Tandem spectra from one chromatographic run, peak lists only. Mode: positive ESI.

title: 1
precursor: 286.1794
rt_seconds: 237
mz: [286.1788, 199.0948, 198.0921, 184.0773, 183.0675, 175.0632, 172.0754, 162.0554, 159.0674, 146.0590]
h: [1.00, 0.22, 0.53, 0.61, 0.19, 0.29, 0.21, 0.26, 0.61, 0.27]

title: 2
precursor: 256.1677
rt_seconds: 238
mz: [199.0899, 198.0917, 186.0589, 184.0728, 183.0655, 175.0617, 172.0751, 159.0691, 158.0583, 146.0587]
h: [0.16, 1.00, 0.39, 0.65, 0.40, 0.51, 0.38, 0.37, 0.32, 0.19]

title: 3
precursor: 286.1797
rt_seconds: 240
mz: [286.1796, 198.0918, 185.0814, 184.0737, 183.0663, 175.0617, 172.0763, 162.0554, 160.0737, 159.0661]
h: [1.00, 0.44, 0.17, 0.39, 0.16, 0.23, 0.20, 0.33, 0.31, 0.41]

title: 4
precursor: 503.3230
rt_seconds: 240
mz: [261.1681, 260.1648, 256.8275, 248.9920, 246.1772, 245.1707, 244.1699, 159.0702, 158.1205, 153.1270]
h: [0.09, 0.40, 0.03, 0.02, 0.04, 0.18, 1.00, 0.02, 0.02, 0.05]

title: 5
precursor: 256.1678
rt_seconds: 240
mz: [256.1678, 188.0647, 186.0553, 184.0746, 175.0628, 174.0520, 172.0760, 159.0667, 147.0679, 146.0610]
h: [0.27, 0.27, 0.84, 0.43, 1.00, 0.21, 0.38, 0.70, 0.40, 0.51]

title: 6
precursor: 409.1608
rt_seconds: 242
mz: [409.1565, 386.1914, 322.1862, 276.1550, 260.1684, 249.1228, 235.1294, 226.0645, 153.0324, 105.0691]
h: [1.00, 0.08, 0.04, 0.05, 0.04, 0.04, 0.04, 0.08, 0.05, 0.05]

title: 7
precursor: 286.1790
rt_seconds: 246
mz: [286.1799, 198.0916, 185.0811, 184.0746, 175.0610, 172.0737, 162.0547, 160.0728, 159.0657, 158.0609]
h: [1.00, 0.44, 0.18, 0.43, 0.51, 0.29, 0.18, 0.17, 0.56, 0.19]

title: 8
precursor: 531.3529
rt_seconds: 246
mz: [286.1827, 275.1839, 274.1745, 273.2014, 272.1982, 271.1889, 270.1833, 261.1648, 260.1625, 159.0676]
h: [0.05, 0.05, 0.20, 0.23, 0.78, 0.23, 1.00, 0.15, 0.80, 0.04]

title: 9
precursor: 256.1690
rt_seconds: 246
mz: [256.1704, 186.0569, 185.0844, 184.0738, 176.0675, 175.0616, 172.0748, 162.0552, 159.0672, 146.0624]
h: [0.35, 0.75, 0.21, 0.36, 0.15, 0.90, 0.27, 0.22, 1.00, 0.12]

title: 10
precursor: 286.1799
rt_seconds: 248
mz: [286.1799, 198.0892, 186.0856, 185.0806, 184.0752, 172.0719, 162.0559, 160.0752, 159.0662, 158.0570]
h: [1.00, 0.56, 0.20, 0.17, 0.43, 0.25, 0.17, 0.20, 0.70, 0.29]

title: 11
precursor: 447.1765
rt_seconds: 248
mz: [447.1718, 325.8460, 310.2060, 303.1514, 212.9724, 202.0921, 196.9870, 187.0511, 146.0642, 125.9339]
h: [1.00, 0.12, 0.06, 0.11, 0.09, 0.09, 0.09, 0.06, 0.10, 0.12]

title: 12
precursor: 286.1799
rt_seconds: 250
mz: [286.1796, 199.0921, 198.0909, 184.0737, 175.0612, 172.0745, 162.0547, 160.0706, 159.0676, 158.0592]
h: [1.00, 0.16, 0.67, 0.58, 0.23, 0.17, 0.30, 0.15, 0.80, 0.14]

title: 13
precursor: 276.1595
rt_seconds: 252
mz: [276.1621, 274.1813, 188.0696, 186.0940, 176.0649, 175.0625, 162.0540, 159.0671, 147.0663, 146.0582]
h: [0.18, 1.00, 0.16, 0.08, 0.09, 0.97, 0.09, 0.24, 0.08, 0.07]

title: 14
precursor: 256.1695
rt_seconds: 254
mz: [256.1673, 188.0690, 186.0561, 185.0830, 184.0713, 175.0628, 174.0507, 172.0797, 159.0662, 158.0664]
h: [0.32, 0.26, 1.00, 0.24, 0.31, 0.66, 0.17, 0.27, 0.47, 0.11]

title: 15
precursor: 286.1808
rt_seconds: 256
mz: [286.1800, 198.0912, 186.0792, 184.0749, 183.0681, 175.0618, 172.0746, 162.0536, 159.0670, 158.0600]
h: [1.00, 0.47, 0.11, 0.40, 0.10, 0.25, 0.13, 0.12, 0.66, 0.17]

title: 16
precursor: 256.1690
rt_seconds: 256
mz: [256.1678, 200.0686, 188.0715, 186.0556, 185.0890, 184.0745, 175.0628, 172.0760, 159.0668, 146.0632]
h: [0.89, 0.13, 0.17, 1.00, 0.20, 0.67, 0.46, 0.22, 0.29, 0.23]

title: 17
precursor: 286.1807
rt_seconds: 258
mz: [286.1801, 284.1992, 199.0963, 198.0912, 184.0748, 175.0617, 172.0748, 162.0537, 160.0733, 159.0675]
h: [1.00, 0.10, 0.11, 0.40, 0.40, 0.18, 0.20, 0.17, 0.14, 0.55]

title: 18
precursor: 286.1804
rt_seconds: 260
mz: [286.1815, 198.0912, 185.0823, 184.0758, 183.0682, 175.0632, 172.0768, 162.0547, 159.0676, 158.0605]
h: [1.00, 0.50, 0.11, 0.33, 0.12, 0.25, 0.17, 0.12, 0.59, 0.13]

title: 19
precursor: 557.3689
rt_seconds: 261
mz: [300.1966, 299.2216, 289.1970, 288.1961, 287.1879, 286.1800, 284.2045, 272.2001, 271.1842, 270.1864]
h: [0.09, 0.09, 0.14, 0.46, 0.19, 1.00, 0.12, 0.96, 0.23, 0.93]

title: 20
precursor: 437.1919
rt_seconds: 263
mz: [437.1909, 367.2519, 341.7767, 303.1147, 281.9395, 257.1341, 248.1077, 243.2323, 202.1104, 173.9680]
h: [1.00, 0.07, 0.07, 0.15, 0.06, 0.08, 0.12, 0.07, 0.10, 0.06]

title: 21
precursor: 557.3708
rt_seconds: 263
mz: [289.1991, 288.1972, 287.1821, 286.1786, 273.2004, 272.1979, 271.1893, 270.1832, 172.0746, 162.0479]
h: [0.05, 0.30, 0.12, 0.67, 0.14, 0.64, 0.16, 1.00, 0.07, 0.06]

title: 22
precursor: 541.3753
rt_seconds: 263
mz: [286.1866, 274.1854, 273.2075, 272.2005, 271.1884, 270.9326, 270.1842]
h: [0.02, 0.03, 0.10, 0.51, 0.16, 0.03, 1.00]

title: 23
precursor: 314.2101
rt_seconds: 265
mz: [314.2079, 298.2182, 244.1674, 196.0743, 188.0669, 184.0722, 175.0595, 172.0875, 159.0669, 158.0562]
h: [1.00, 0.19, 0.17, 0.18, 0.37, 0.31, 0.24, 0.26, 0.48, 0.24]

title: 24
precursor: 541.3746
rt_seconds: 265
mz: [274.1792, 273.2029, 272.1979, 271.1831, 270.1840, 185.0835, 172.0752]
h: [0.04, 0.15, 0.91, 0.15, 1.00, 0.03, 0.03]

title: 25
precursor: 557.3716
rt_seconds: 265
mz: [289.2007, 288.1944, 287.1834, 286.1781, 284.1903, 273.1988, 272.1996, 271.1864, 270.1853, 175.0625]
h: [0.06, 0.32, 0.08, 0.35, 0.03, 0.14, 0.73, 0.11, 1.00, 0.03]

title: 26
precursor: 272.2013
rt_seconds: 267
mz: [272.2021, 270.1864, 186.0885, 185.0821, 184.0761, 175.0628, 173.0814, 172.0763, 160.0713, 159.0683]
h: [1.00, 0.46, 0.06, 0.12, 0.29, 0.04, 0.05, 0.19, 0.05, 0.49]

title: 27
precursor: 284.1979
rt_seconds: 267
mz: [284.2021, 212.1084, 198.0893, 186.0570, 184.0757, 183.0653, 175.0623, 172.0733, 159.0670, 158.0587]
h: [0.35, 0.22, 1.00, 0.31, 0.66, 0.31, 0.32, 0.30, 0.73, 0.37]

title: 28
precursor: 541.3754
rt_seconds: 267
mz: [286.1724, 273.2027, 272.2020, 271.1891, 270.1855, 185.0795]
h: [0.04, 0.10, 0.74, 0.21, 1.00, 0.03]

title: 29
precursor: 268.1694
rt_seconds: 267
mz: [198.0912, 186.0908, 185.0833, 184.0758, 173.0806, 172.0757, 168.0794, 160.0723, 159.0676, 158.0576]
h: [0.16, 0.13, 0.46, 1.00, 0.05, 0.25, 0.11, 0.03, 0.55, 0.05]

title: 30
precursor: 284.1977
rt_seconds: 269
mz: [284.1991, 199.0961, 198.0920, 186.0617, 184.0753, 183.0650, 175.0620, 172.0752, 159.0672, 158.0596]
h: [0.37, 0.24, 0.90, 0.28, 0.94, 0.46, 0.61, 0.38, 1.00, 0.37]

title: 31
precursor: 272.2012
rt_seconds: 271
mz: [272.2017, 270.1867, 186.0874, 185.0822, 184.0756, 175.0627, 173.0813, 172.0757, 160.0705, 159.0680]
h: [1.00, 0.40, 0.07, 0.13, 0.36, 0.08, 0.05, 0.26, 0.06, 0.52]

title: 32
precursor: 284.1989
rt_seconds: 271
mz: [284.1998, 198.0906, 186.0566, 184.0750, 183.0676, 175.0630, 172.0756, 162.0549, 159.0678, 158.0583]
h: [0.21, 1.00, 0.26, 0.76, 0.21, 0.22, 0.35, 0.27, 0.53, 0.37]

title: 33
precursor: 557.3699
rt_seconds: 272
mz: [289.1972, 288.1938, 287.1840, 286.1806, 285.1938, 273.1996, 272.2018, 271.1893, 270.1858, 185.0825]
h: [0.06, 0.35, 0.15, 0.59, 0.03, 0.09, 1.00, 0.16, 0.73, 0.03]

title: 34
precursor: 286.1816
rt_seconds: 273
mz: [286.1815, 198.0904, 185.0830, 184.0749, 183.0677, 175.0624, 172.0754, 162.0561, 159.0676, 158.0595]
h: [1.00, 0.47, 0.12, 0.40, 0.13, 0.22, 0.21, 0.18, 0.69, 0.14]

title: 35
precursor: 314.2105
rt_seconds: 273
mz: [314.2110, 296.2002, 198.0880, 197.0766, 188.0710, 184.0744, 174.0553, 172.0704, 159.0654, 158.0578]
h: [1.00, 0.23, 0.21, 0.19, 0.25, 0.36, 0.18, 0.30, 0.48, 0.42]

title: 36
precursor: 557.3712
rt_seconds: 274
mz: [289.2029, 288.1940, 287.1800, 286.1801, 285.2022, 284.1988, 273.2029, 272.2014, 271.1888, 270.1846]
h: [0.05, 0.18, 0.05, 0.41, 0.04, 0.09, 0.06, 0.42, 0.15, 1.00]

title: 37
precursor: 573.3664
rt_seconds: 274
mz: [314.2159, 289.1988, 288.1928, 287.1844, 286.1805, 284.1987, 272.1995, 198.0879, 160.0762, 159.0677]
h: [0.05, 0.07, 0.66, 0.16, 1.00, 0.13, 0.06, 0.03, 0.04, 0.04]

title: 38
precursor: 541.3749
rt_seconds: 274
mz: [273.2033, 272.2018, 271.1887, 270.1854, 185.0847]
h: [0.07, 0.45, 0.15, 1.00, 0.02]

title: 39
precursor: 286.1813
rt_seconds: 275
mz: [286.1812, 284.2014, 198.0907, 184.0758, 183.0677, 175.0618, 172.0747, 162.0548, 159.0680, 158.0600]
h: [1.00, 0.34, 0.56, 0.38, 0.12, 0.38, 0.28, 0.18, 0.76, 0.13]

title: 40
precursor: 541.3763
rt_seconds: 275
mz: [273.2036, 272.2008, 271.1882, 270.1862]
h: [0.11, 0.71, 0.15, 1.00]

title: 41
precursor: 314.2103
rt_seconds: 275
mz: [314.2097, 188.0711, 186.0862, 184.0731, 175.0619, 173.0830, 172.0756, 160.0714, 159.0665, 130.0660]
h: [1.00, 0.24, 0.18, 0.57, 0.26, 0.16, 0.48, 0.23, 0.61, 0.17]

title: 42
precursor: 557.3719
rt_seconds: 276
mz: [289.2029, 288.1953, 287.1850, 286.1812, 284.2024, 273.2036, 272.2008, 271.1875, 270.1841, 159.0677]
h: [0.04, 0.22, 0.07, 0.56, 0.10, 0.12, 1.00, 0.13, 0.84, 0.05]

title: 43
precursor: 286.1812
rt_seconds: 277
mz: [286.1817, 198.0915, 188.0695, 186.0672, 184.0742, 176.0678, 175.0618, 172.0759, 162.0549, 159.0682]
h: [1.00, 0.41, 0.14, 0.15, 0.34, 0.11, 0.45, 0.23, 0.15, 0.59]

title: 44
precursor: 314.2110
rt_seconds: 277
mz: [314.2118, 198.0931, 186.0850, 185.0796, 184.0738, 176.0694, 175.0660, 172.0758, 162.0544, 159.0677]
h: [1.00, 0.21, 0.18, 0.21, 0.34, 0.21, 0.16, 0.39, 0.21, 0.80]

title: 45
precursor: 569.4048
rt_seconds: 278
mz: [299.2187, 298.2186, 296.1972, 288.1947, 286.1796, 284.1985, 273.2031, 272.2001, 271.1853, 270.1838]
h: [0.15, 0.82, 0.19, 0.19, 0.72, 0.12, 0.22, 1.00, 0.14, 0.28]

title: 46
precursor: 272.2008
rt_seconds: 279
mz: [272.2010, 270.1843, 185.0810, 184.0752, 175.0603, 173.0811, 172.0750, 168.0807, 160.0716, 159.0667]
h: [1.00, 0.22, 0.06, 0.10, 0.03, 0.04, 0.16, 0.02, 0.04, 0.30]

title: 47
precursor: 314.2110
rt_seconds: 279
mz: [314.2112, 188.0723, 184.0754, 175.0619, 174.0555, 172.0762, 162.0579, 160.0714, 159.0678, 158.0580]
h: [1.00, 0.13, 0.31, 0.19, 0.14, 0.35, 0.13, 0.12, 0.55, 0.12]

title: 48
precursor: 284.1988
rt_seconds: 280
mz: [284.2009, 200.0691, 198.0890, 188.0721, 186.0556, 184.0750, 175.0628, 174.0539, 159.0683, 146.0593]
h: [0.47, 0.16, 0.34, 0.19, 1.00, 0.31, 0.99, 0.16, 0.63, 0.34]

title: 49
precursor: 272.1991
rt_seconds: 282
mz: [272.1990, 270.1826, 186.0581, 185.0837, 184.0748, 175.0585, 173.0808, 172.0741, 160.0717, 159.0677]
h: [1.00, 0.22, 0.09, 0.08, 0.19, 0.06, 0.04, 0.18, 0.04, 0.38]

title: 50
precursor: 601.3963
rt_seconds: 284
mz: [315.2126, 314.2106, 312.1964, 296.1959, 289.1980, 288.1947, 172.0765, 162.0523, 159.0675, 69.0635]
h: [0.36, 1.00, 0.13, 0.05, 0.08, 0.85, 0.05, 0.04, 0.04, 0.03]

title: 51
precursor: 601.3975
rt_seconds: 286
mz: [315.2135, 314.2122, 314.0991, 312.2018, 290.1976, 289.2025, 288.1964, 286.1896, 188.0756, 172.0757]
h: [0.27, 1.00, 0.04, 0.08, 0.03, 0.14, 0.46, 0.03, 0.03, 0.04]

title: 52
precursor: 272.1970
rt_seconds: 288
mz: [272.1998, 270.1835, 188.0780, 186.0653, 185.0800, 184.0753, 175.0581, 173.0815, 172.0765, 159.0691]
h: [1.00, 0.34, 0.07, 0.12, 0.16, 0.32, 0.12, 0.06, 0.12, 0.21]

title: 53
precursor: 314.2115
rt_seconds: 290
mz: [314.2112, 196.0741, 188.0704, 185.0830, 184.0736, 175.0616, 172.0763, 162.0548, 159.0662, 158.0595]
h: [1.00, 0.14, 0.16, 0.13, 0.29, 0.32, 0.39, 0.15, 0.45, 0.14]

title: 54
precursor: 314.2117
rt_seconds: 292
mz: [314.2117, 198.0911, 188.0699, 184.0752, 176.0697, 175.0622, 174.0539, 172.0759, 160.0711, 159.0679]
h: [1.00, 0.11, 0.11, 0.19, 0.12, 0.28, 0.12, 0.27, 0.12, 0.43]

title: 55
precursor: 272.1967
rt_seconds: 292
mz: [272.2005, 270.1862, 186.0854, 185.0819, 184.0777, 175.0644, 172.0745, 168.0750, 159.0675, 158.0565]
h: [1.00, 0.57, 0.12, 0.10, 0.25, 0.12, 0.27, 0.06, 0.28, 0.12]

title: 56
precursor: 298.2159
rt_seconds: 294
mz: [298.2166, 296.1988, 210.0927, 198.0890, 184.0742, 183.0690, 173.0797, 172.0746, 160.0713, 159.0671]
h: [1.00, 0.29, 0.12, 0.10, 0.22, 0.09, 0.08, 0.50, 0.12, 0.51]

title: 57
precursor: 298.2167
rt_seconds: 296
mz: [298.2164, 296.2006, 210.0911, 198.0914, 186.0873, 185.0831, 184.0753, 173.0803, 172.0756, 159.0677]
h: [1.00, 0.08, 0.07, 0.07, 0.06, 0.10, 0.28, 0.07, 0.27, 0.55]

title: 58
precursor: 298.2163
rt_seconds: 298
mz: [298.2164, 296.1983, 198.0917, 186.0897, 185.0824, 184.0751, 172.0734, 168.0797, 160.0721, 159.0667]
h: [1.00, 0.06, 0.08, 0.09, 0.16, 0.35, 0.29, 0.05, 0.06, 0.45]

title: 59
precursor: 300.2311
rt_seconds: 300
mz: [300.2326, 298.2169, 186.0885, 185.0819, 184.0746, 173.0803, 172.0752, 168.0790, 160.0697, 159.0667]
h: [1.00, 0.68, 0.07, 0.14, 0.27, 0.06, 0.17, 0.03, 0.05, 0.35]

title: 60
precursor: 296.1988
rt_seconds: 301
mz: [296.2013, 210.0918, 198.0934, 186.0910, 185.0820, 184.0746, 173.0780, 172.0746, 168.0781, 159.0675]
h: [0.32, 0.12, 0.08, 0.16, 0.44, 1.00, 0.07, 0.31, 0.11, 0.33]

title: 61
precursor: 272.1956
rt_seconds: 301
mz: [272.1971, 270.1877, 201.0787, 199.1061, 186.0654, 185.0788, 184.0791, 175.0606, 173.0780, 159.0694]
h: [1.00, 0.25, 0.12, 0.10, 0.14, 0.24, 0.22, 0.25, 0.13, 0.30]

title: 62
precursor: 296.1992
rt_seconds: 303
mz: [296.2017, 212.1107, 210.0908, 198.0884, 186.0902, 185.0842, 184.0759, 172.0746, 168.0838, 159.0666]
h: [0.22, 0.08, 0.12, 0.22, 0.24, 0.63, 1.00, 0.38, 0.15, 0.47]

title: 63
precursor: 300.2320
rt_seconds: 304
mz: [300.2322, 298.2172, 186.0907, 185.0823, 184.0757, 173.0787, 172.0759, 168.0807, 160.0716, 159.0672]
h: [1.00, 0.46, 0.07, 0.10, 0.16, 0.05, 0.17, 0.05, 0.03, 0.34]

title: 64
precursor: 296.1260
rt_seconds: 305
mz: [210.0915, 199.1038, 198.0898, 186.0903, 185.0833, 184.0747, 172.0727, 168.0820, 160.0735, 159.0669]
h: [0.09, 0.07, 0.08, 0.15, 0.65, 1.00, 0.42, 0.14, 0.08, 0.32]

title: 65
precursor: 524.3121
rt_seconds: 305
mz: [382.2615, 381.2605, 379.2456, 357.1856, 329.1567, 211.1295, 187.0594, 183.1057, 169.0468, 153.1177]
h: [0.09, 1.00, 0.17, 0.65, 0.12, 0.65, 0.23, 0.11, 0.18, 0.12]

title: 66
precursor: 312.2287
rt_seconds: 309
mz: [312.2303, 310.2161, 198.0887, 188.0692, 184.0752, 175.0617, 174.0527, 172.0765, 159.0665, 146.0586]
h: [1.00, 0.19, 0.34, 0.23, 0.30, 0.44, 0.23, 0.45, 0.58, 0.27]

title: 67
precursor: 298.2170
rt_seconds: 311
mz: [298.2174, 198.0894, 186.0890, 185.0819, 184.0755, 173.0809, 172.0758, 168.0803, 160.0744, 159.0668]
h: [1.00, 0.04, 0.07, 0.21, 0.37, 0.06, 0.23, 0.05, 0.04, 0.36]

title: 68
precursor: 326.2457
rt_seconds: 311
mz: [326.2462, 324.2325, 199.0956, 198.0896, 185.0804, 184.0725, 173.0794, 172.0725, 160.0725, 159.0669]
h: [1.00, 0.45, 0.12, 0.38, 0.12, 0.14, 0.10, 0.36, 0.09, 0.31]

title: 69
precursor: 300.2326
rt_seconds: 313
mz: [300.2324, 298.2170, 186.0867, 185.0814, 184.0743, 173.0811, 172.0756, 168.0781, 160.0711, 159.0677]
h: [1.00, 0.40, 0.06, 0.09, 0.19, 0.05, 0.20, 0.03, 0.04, 0.29]

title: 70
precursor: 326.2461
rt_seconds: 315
mz: [326.2469, 324.2305, 200.1037, 198.0910, 186.0924, 185.0808, 184.0733, 172.0736, 160.0731, 159.0665]
h: [1.00, 0.45, 0.07, 0.19, 0.07, 0.06, 0.14, 0.41, 0.06, 0.22]

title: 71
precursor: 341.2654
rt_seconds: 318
mz: [324.2274, 200.1051, 198.0970, 184.0787, 175.0630, 172.0783, 162.0541, 160.0685, 159.0652, 135.1156]
h: [0.33, 0.28, 0.54, 0.27, 0.26, 0.36, 0.31, 0.32, 1.00, 0.28]

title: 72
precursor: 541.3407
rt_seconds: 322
mz: [541.3473, 437.2813, 395.2783, 357.1948, 295.1587, 286.1764, 211.1287, 187.0598, 178.1287, 169.0454]
h: [1.00, 0.11, 0.36, 0.20, 0.13, 0.16, 0.19, 0.11, 0.12, 0.18]

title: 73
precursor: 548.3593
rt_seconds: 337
mz: [548.3564, 546.3684, 487.3705, 279.1529, 270.1845, 258.1470, 240.1110, 199.1671, 153.1271, 104.0394]
h: [1.00, 0.16, 0.12, 0.11, 0.15, 0.10, 0.12, 0.22, 0.16, 0.10]

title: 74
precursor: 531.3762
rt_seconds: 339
mz: [531.3782, 199.1683, 181.1576, 179.1406, 171.1336, 163.1493, 153.1256, 135.1138, 121.1044, 69.0689]
h: [0.27, 0.32, 0.74, 0.19, 0.48, 0.40, 1.00, 0.45, 0.14, 0.11]

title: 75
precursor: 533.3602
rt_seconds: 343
mz: [199.1699, 182.1604, 181.1564, 171.1373, 163.1474, 153.1264, 135.1150, 121.1003, 95.0813, 83.0857]
h: [0.42, 0.16, 0.90, 0.72, 0.79, 1.00, 0.39, 0.12, 0.12, 0.14]

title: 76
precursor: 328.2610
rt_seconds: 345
mz: [328.2616, 326.2477, 191.0562, 190.0239, 186.0870, 185.0759, 184.0758, 175.0539, 160.0645, 159.0674]
h: [1.00, 0.54, 0.06, 0.05, 0.07, 0.06, 0.19, 0.05, 0.05, 0.16]

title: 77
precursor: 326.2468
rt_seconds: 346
mz: [326.2448, 212.1106, 199.0950, 198.0902, 190.0296, 185.0816, 184.0764, 176.0591, 172.0760, 159.0647]
h: [1.00, 0.06, 0.05, 0.12, 0.06, 0.15, 0.36, 0.05, 0.14, 0.18]

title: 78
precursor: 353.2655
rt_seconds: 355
mz: [353.2690, 256.1741, 212.1547, 202.0831, 200.1004, 198.0890, 196.0667, 186.0864, 172.0691, 159.0635]
h: [0.56, 0.54, 0.71, 0.63, 0.31, 0.56, 0.63, 0.81, 1.00, 0.56]

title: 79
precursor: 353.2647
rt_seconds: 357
mz: [328.1746, 288.3542, 228.1351, 200.1036, 199.0950, 198.0983, 184.0730, 177.1603, 172.0709, 159.0620]
h: [0.24, 0.26, 0.27, 0.39, 0.32, 0.67, 0.60, 0.38, 0.33, 1.00]

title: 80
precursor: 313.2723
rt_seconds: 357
mz: [272.1892, 201.0695, 198.0890, 188.0692, 186.0587, 182.0636, 175.0579, 147.0597, 146.1182, 146.0581]
h: [0.32, 0.28, 0.29, 0.31, 0.43, 0.27, 1.00, 0.21, 0.23, 0.76]

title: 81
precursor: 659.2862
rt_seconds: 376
mz: [659.2885, 491.2202, 407.1626, 391.1434, 171.1381, 60.9681]
h: [1.00, 0.04, 0.04, 0.05, 0.04, 0.05]

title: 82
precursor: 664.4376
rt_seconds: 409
mz: [664.4417, 527.3929, 420.2176, 390.3116, 311.2967, 302.1985, 288.1924, 229.1765, 166.0895, 133.0857]
h: [1.00, 0.12, 0.09, 0.08, 0.08, 0.08, 0.08, 0.09, 0.11, 0.12]

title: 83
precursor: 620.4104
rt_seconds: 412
mz: [620.4072, 618.4595, 521.2912, 333.2402, 330.1986, 326.3068, 304.1848, 212.1084, 207.0609, 133.0855]
h: [1.00, 0.05, 0.05, 0.08, 0.05, 0.05, 0.06, 0.05, 0.06, 0.04]

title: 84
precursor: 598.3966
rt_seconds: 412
mz: [598.3996, 523.2577, 344.1021, 333.1820, 314.2046, 301.0910, 289.1884, 286.1750, 270.2264, 154.0276]
h: [1.00, 0.09, 0.09, 0.10, 0.14, 0.13, 0.09, 0.15, 0.10, 0.09]

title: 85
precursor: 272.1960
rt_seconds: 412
mz: [272.1962, 270.1849, 187.0687, 186.0816, 185.0838, 184.0754, 172.0752, 168.0749, 159.0652, 147.0675]
h: [1.00, 0.50, 0.07, 0.15, 0.25, 0.33, 0.13, 0.08, 0.14, 0.07]

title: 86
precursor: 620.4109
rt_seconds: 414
mz: [620.4146, 617.3723, 596.4100, 334.2110, 304.1182, 288.1921, 286.1614, 270.1846, 230.9261, 144.0837]
h: [1.00, 0.17, 0.06, 0.08, 0.07, 0.07, 0.07, 0.07, 0.06, 0.10]

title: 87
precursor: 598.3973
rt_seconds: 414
mz: [598.4020, 596.2953, 457.2450, 410.3324, 312.1959, 300.2294, 296.2442, 221.1329, 188.0918, 175.0627]
h: [1.00, 0.21, 0.06, 0.06, 0.09, 0.06, 0.05, 0.06, 0.06, 0.05]

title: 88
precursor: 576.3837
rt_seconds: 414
mz: [576.3834, 574.4213, 537.2928, 289.1954, 288.1921, 286.1819, 276.1579, 267.1547, 266.9151, 162.0561]
h: [1.00, 0.04, 0.08, 0.04, 0.15, 0.06, 0.04, 0.04, 0.04, 0.04]

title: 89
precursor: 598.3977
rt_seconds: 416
mz: [598.3973, 596.2954, 581.3765, 381.1559, 305.7216, 296.1978, 286.1867, 285.1063, 270.1747, 166.0979]
h: [1.00, 0.16, 0.07, 0.07, 0.07, 0.09, 0.07, 0.06, 0.10, 0.07]

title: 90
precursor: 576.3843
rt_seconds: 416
mz: [576.3855, 573.3492, 482.3470, 479.2581, 359.1866, 288.2093, 287.1765, 286.1728, 284.1814, 166.0896]
h: [1.00, 0.05, 0.06, 0.04, 0.06, 0.05, 0.07, 0.08, 0.05, 0.06]

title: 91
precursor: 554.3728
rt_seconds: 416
mz: [554.3736, 552.4087, 551.6309, 551.3860, 276.1690, 270.1911, 239.1269, 222.9094, 183.0890, 177.0421]
h: [1.00, 0.11, 0.07, 0.19, 0.08, 0.05, 0.15, 0.05, 0.06, 0.05]

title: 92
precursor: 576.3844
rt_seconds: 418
mz: [576.3887, 537.3054, 536.4050, 521.3071, 517.6316, 513.3860, 300.2076, 286.1945, 261.1159, 144.0764]
h: [1.00, 0.10, 0.04, 0.04, 0.04, 0.04, 0.04, 0.05, 0.04, 0.04]

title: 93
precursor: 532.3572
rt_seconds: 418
mz: [532.3602, 377.2139, 331.1499, 320.3021, 261.1777, 191.1715, 179.1858, 162.0402, 155.0739, 129.0796]
h: [1.00, 0.08, 0.10, 0.08, 0.06, 0.07, 0.07, 0.08, 0.07, 0.08]

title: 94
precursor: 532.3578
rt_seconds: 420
mz: [532.3549, 530.3940, 526.2947, 522.6744, 456.4681, 333.2052, 311.2666, 272.1998, 113.0962, 107.0910]
h: [1.00, 0.06, 0.04, 0.04, 0.04, 0.04, 0.09, 0.08, 0.04, 0.04]

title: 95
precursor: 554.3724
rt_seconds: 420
mz: [554.3684, 551.6240, 550.6180, 340.3170, 313.1808, 270.1754, 227.0965, 223.0896, 172.0814, 159.0676]
h: [1.00, 0.33, 0.14, 0.23, 0.17, 0.11, 0.11, 0.12, 0.11, 0.13]

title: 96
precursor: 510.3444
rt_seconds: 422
mz: [510.3393, 508.3340, 507.3538, 474.2742, 468.3516, 409.4158, 386.2164, 265.1786, 251.1236, 195.1001]
h: [1.00, 0.09, 0.13, 0.10, 0.10, 0.10, 0.09, 0.09, 0.11, 0.10]

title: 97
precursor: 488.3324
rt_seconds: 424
mz: [488.3315, 485.3040, 482.2762, 449.2971, 369.2582, 358.2443, 319.2186, 309.1185, 305.1306, 286.1831]
h: [1.00, 0.11, 0.08, 0.13, 0.09, 0.08, 0.11, 0.11, 0.08, 0.08]

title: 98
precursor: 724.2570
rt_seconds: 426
mz: [686.2364, 685.2288, 684.2360, 683.2305, 669.1873, 667.2020, 433.1205, 415.1093, 399.0757, 359.0477]
h: [0.07, 0.39, 0.27, 1.00, 0.06, 0.12, 0.08, 0.08, 0.05, 0.07]

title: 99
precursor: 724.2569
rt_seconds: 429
mz: [686.2312, 685.2337, 684.2402, 683.2358, 669.2015, 667.2049, 627.1803, 377.0644, 359.0444, 241.2017]
h: [0.10, 0.35, 0.19, 1.00, 0.06, 0.12, 0.04, 0.04, 0.04, 0.04]

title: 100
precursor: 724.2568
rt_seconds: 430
mz: [686.2309, 685.2321, 684.2367, 683.2340, 668.1975, 667.2032, 415.1139, 359.0439, 333.0366, 286.1802]
h: [0.13, 0.35, 0.22, 1.00, 0.07, 0.15, 0.08, 0.10, 0.10, 0.07]

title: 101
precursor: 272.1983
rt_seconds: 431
mz: [272.2008, 270.1827, 199.0907, 185.0801, 184.0754, 175.0655, 173.0828, 172.0740, 169.0849, 159.0681]
h: [1.00, 0.35, 0.07, 0.21, 0.25, 0.11, 0.05, 0.06, 0.05, 0.19]

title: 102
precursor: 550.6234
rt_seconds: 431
mz: [550.6260, 548.6082, 547.4549, 511.3039, 299.3741, 298.3440, 289.1998, 288.1818, 287.1872, 174.0524]
h: [1.00, 0.05, 0.05, 0.12, 0.06, 0.11, 0.07, 0.06, 0.05, 0.05]

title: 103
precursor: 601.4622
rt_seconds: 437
mz: [601.4670, 535.3886, 439.2301, 419.2378, 346.1627, 302.1539, 296.2223, 286.1816, 261.1668, 259.1723]
h: [1.00, 0.13, 0.07, 0.09, 0.08, 0.09, 0.08, 0.20, 0.15, 0.09]

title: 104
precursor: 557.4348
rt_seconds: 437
mz: [557.4392, 411.2497, 364.2289, 303.1852, 300.1628, 284.1487, 275.1314, 270.1832, 200.1038, 199.0952]
h: [1.00, 0.04, 0.04, 0.03, 0.04, 0.03, 0.03, 0.11, 0.03, 0.04]

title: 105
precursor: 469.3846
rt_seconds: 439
mz: [469.3835, 467.2478, 466.2701, 428.3694, 370.3480, 369.3555, 368.3463, 334.2758, 312.2973, 311.2976]
h: [1.00, 0.03, 0.03, 0.03, 0.03, 0.05, 0.20, 0.03, 0.03, 0.09]

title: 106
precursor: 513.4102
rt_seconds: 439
mz: [513.4127, 510.9076, 510.3314, 494.4590, 467.3718, 368.3513, 258.1566, 143.0191, 115.0224, 89.0061]
h: [1.00, 0.07, 0.05, 0.06, 0.05, 0.07, 0.05, 0.07, 0.07, 0.06]

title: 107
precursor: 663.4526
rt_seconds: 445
mz: [608.3870, 607.3890, 552.3373, 551.3248, 496.2722, 495.2618, 440.2060, 439.2025, 383.1380, 327.0773]
h: [0.13, 0.26, 0.26, 0.79, 0.21, 1.00, 0.26, 0.58, 0.42, 0.11]

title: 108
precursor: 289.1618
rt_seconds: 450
mz: [289.1655, 287.1888, 286.1779, 190.0477, 188.0682, 187.0634, 186.0589, 175.0593, 172.0729, 146.0564]
h: [0.84, 0.48, 0.59, 0.22, 0.67, 0.26, 0.29, 1.00, 0.23, 0.41]

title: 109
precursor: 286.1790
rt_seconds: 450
mz: [286.1771, 282.0675, 200.1061, 198.0845, 190.0883, 187.0645, 186.0544, 175.0630, 159.0674, 146.0501]
h: [1.00, 0.08, 0.07, 0.19, 0.10, 0.08, 0.51, 0.58, 0.16, 0.08]

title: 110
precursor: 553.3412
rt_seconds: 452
mz: [551.6351, 550.6269, 498.2780, 497.2779, 442.2141, 441.2170, 299.3461, 298.3445, 286.1808, 260.1636]
h: [0.53, 1.00, 0.18, 0.42, 0.09, 0.09, 0.10, 0.19, 0.12, 0.14]

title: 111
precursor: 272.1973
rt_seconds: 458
mz: [272.2010, 270.1829, 235.9712, 185.0830, 184.0756, 175.0629, 173.0741, 172.0735, 168.0752, 159.0692]
h: [1.00, 0.74, 0.07, 0.12, 0.39, 0.19, 0.10, 0.13, 0.07, 0.34]

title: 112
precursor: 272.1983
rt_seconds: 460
mz: [270.1882, 200.0674, 186.0553, 185.0771, 184.0744, 178.0351, 175.0593, 174.0490, 172.0758, 159.0691]
h: [0.86, 0.34, 0.25, 1.00, 0.63, 0.27, 0.68, 0.26, 0.55, 0.29]

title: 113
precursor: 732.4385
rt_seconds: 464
mz: [732.4359, 677.3837, 676.3680, 527.2685, 526.2664, 508.2502, 470.2074, 426.1710, 286.1766, 258.1453]
h: [1.00, 0.05, 0.08, 0.13, 0.42, 0.06, 0.06, 0.09, 0.05, 0.06]

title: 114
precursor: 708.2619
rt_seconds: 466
mz: [670.2332, 669.2292, 668.2376, 667.2336, 653.1993, 651.1990, 613.1655, 433.1152, 383.0828, 333.0567]
h: [0.07, 0.40, 0.32, 1.00, 0.07, 0.20, 0.06, 0.11, 0.09, 0.10]

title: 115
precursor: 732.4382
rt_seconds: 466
mz: [732.4320, 676.3768, 620.3005, 527.2691, 526.2654, 508.2519, 470.2070, 459.2682, 426.1855, 258.1567]
h: [1.00, 0.11, 0.08, 0.13, 0.51, 0.08, 0.08, 0.08, 0.08, 0.10]

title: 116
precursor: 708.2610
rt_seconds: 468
mz: [670.2120, 669.2361, 668.2380, 667.2389, 651.2032, 595.1263, 435.1167, 417.1134, 383.0714, 333.0654]
h: [0.14, 0.55, 0.36, 1.00, 0.12, 0.11, 0.13, 0.12, 0.21, 0.12]

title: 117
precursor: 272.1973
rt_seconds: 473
mz: [270.1824, 256.1134, 185.0848, 184.0744, 175.0660, 173.0761, 172.0711, 168.0815, 159.0650, 132.0949]
h: [0.64, 0.20, 0.42, 1.00, 0.32, 0.19, 0.37, 0.30, 0.86, 0.22]

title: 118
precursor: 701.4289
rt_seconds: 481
mz: [701.4306, 698.4104, 601.1995, 391.2190, 363.1962, 266.9468, 261.2908, 258.1475, 226.9434, 158.9635]
h: [1.00, 0.05, 0.05, 0.05, 0.05, 0.05, 0.05, 0.05, 0.04, 0.06]

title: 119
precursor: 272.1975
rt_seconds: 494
mz: [272.1981, 270.1807, 225.0920, 198.0926, 185.0797, 184.0701, 175.0614, 172.0706, 162.0468, 159.0650]
h: [1.00, 0.31, 0.05, 0.04, 0.15, 0.22, 0.18, 0.24, 0.04, 0.60]

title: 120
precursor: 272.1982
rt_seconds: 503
mz: [272.1972, 270.1859, 215.0893, 186.0638, 184.0731, 173.0733, 172.0756, 168.0748, 159.0664, 147.0631]
h: [1.00, 0.27, 0.09, 0.06, 0.33, 0.06, 0.26, 0.09, 0.30, 0.07]

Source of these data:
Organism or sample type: Pseudomonas aeruginosa
Instrument: microTOF LC
Preparation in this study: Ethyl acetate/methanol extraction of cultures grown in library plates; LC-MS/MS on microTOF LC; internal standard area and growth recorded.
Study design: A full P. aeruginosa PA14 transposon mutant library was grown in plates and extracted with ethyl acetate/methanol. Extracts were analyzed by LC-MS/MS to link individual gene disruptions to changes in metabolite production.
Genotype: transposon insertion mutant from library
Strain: PA14
Extract: ethyl acetate/methanol
Dataset: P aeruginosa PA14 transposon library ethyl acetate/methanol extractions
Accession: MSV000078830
